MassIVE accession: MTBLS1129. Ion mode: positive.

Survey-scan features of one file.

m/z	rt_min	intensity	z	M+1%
272.933	2.78	9.7e3	-	-
256.954	2.79	3.9e3	-	-
442.926	2.79	3.2e3	3	55
441.793	2.79	3.3e3	-	-
245.135	2.80	6.2e3	-	-
305.153	2.80	4.5e3	-	-
462.255	2.80	3.9e3	-	-
609.295	2.80	3.7e3	-	-
229.139	2.81	3.3e3	-	-
273.095	2.82	5.8e3	-	-
282.903	2.82	3.4e3	-	-
578.308	2.82	3.4e3	3	91
257.975	2.83	6.2e3	-	-
476.306	2.84	3.1e4	1	18
481.261	2.84	2.1e4	1	20
255.945	2.84	1.8e4	-	-
218.977	2.84	5.0e3	-	-
168.024	2.85	4.5e3	-	-
565.608	2.86	2.2e4	3	88
272.936	2.86	9.9e3	-	-
434.193	2.86	4.0e3	-	-
257.979	2.87	6.1e3	-	-
578.250	2.87	3.5e3	3	93
469.502	2.87	7.9e3	2	57
469.751	2.87	7.3e3	-	-
625.666	2.87	3.4e3	3	116
393.201	2.88	4.0e4	2	38
393.452	2.88	3.3e4	-	-
523.935	2.88	2.1e4	3	88
360.186	2.88	9.0e3	3	56
393.954	2.88	5.8e3	-	-
402.939	2.88	4.2e3	-	-
531.791	2.88	3.4e3	2	60
536.580	2.88	3.2e3	3	92
539.777	2.89	5.3e3	2	64
520.332	2.91	2.2e4	-	-
525.286	2.91	1.5e4	-	-
279.092	2.91	7.2e3	-	-
257.979	2.92	6.0e3	-	-
167.549	2.93	5.5e3	-	-
126.990	2.93	5.4e3	-	-
304.212	2.93	1.1e4	-	-
564.319	2.94	6.6e3	2	56
255.945	2.95	1.9e4	-	-
118.122	2.95	8.8e3	-	-
448.211	2.95	6.6e3	3	76
257.975	2.97	6.4e3	-	-
282.903	2.97	4.1e3	-	-
564.358	2.97	2.0e4	1	24
569.313	2.98	1.1e4	1	27
317.118	2.98	3.2e3	-	-
459.482	2.99	8.1e3	-	-
459.229	2.99	8.0e3	2	57
612.312	2.99	3.9e3	-	-
611.968	3.00	3.5e3	-	-
271.164	3.00	3.5e3	-	-
218.974	3.00	4.9e3	-	-
298.044	3.02	6.0e4	1	12
241.981	3.02	3.4e4	-	-
198.941	3.02	2.1e4	-	-
318.879	3.02	1.5e4	-	-
188.919	3.02	1.3e4	-	-
88.022	3.02	1.0e4	-	-
231.908	3.02	1.0e4	-	-
280.096	3.02	8.6e3	-	-
100.112	3.02	8.5e3	-	-
192.940	3.02	5.7e3	-	-
179.064	3.02	4.4e3	-	-
77.037	3.02	4.4e3	-	-
302.084	3.02	4.0e3	-	-
77.042	3.02	3.4e3	-	-
184.002	3.02	1.7e4	-	-
236.073	3.03	4.6e3	-	-
278.024	3.03	3.4e3	-	-
608.384	3.03	1.5e4	-	-
613.340	3.03	7.9e3	-	-
282.910	3.03	3.7e3	-	-
173.928	3.03	3.2e3	-	-
177.951	3.04	5.8e3	-	-
609.395	3.04	3.9e3	-	-
236.999	3.06	5.5e3	-	-
218.977	3.06	4.7e3	-	-
282.907	3.06	3.8e3	-	-
258.212	3.07	2.8e4	2	33
551.698	3.07	1.6e4	-	-
551.898	3.07	1.2e4	-	-
551.496	3.07	1.1e4	-	-
515.420	3.07	8.2e3	-	-
689.366	3.07	7.9e3	-	-
552.099	3.07	6.5e3	-	-
689.116	3.07	6.0e3	2	95
258.215	3.08	2.5e4	2	38
558.280	3.08	3.5e3	-	-
272.933	3.08	1.0e4	-	-
481.568	3.08	4.2e3	-	-
278.027	3.08	3.6e3	-	-
255.013	3.08	3.5e3	-	-
556.989	3.09	4.4e3	3	91
256.954	3.09	4.1e3	-	-
652.413	3.09	1.1e4	1	25
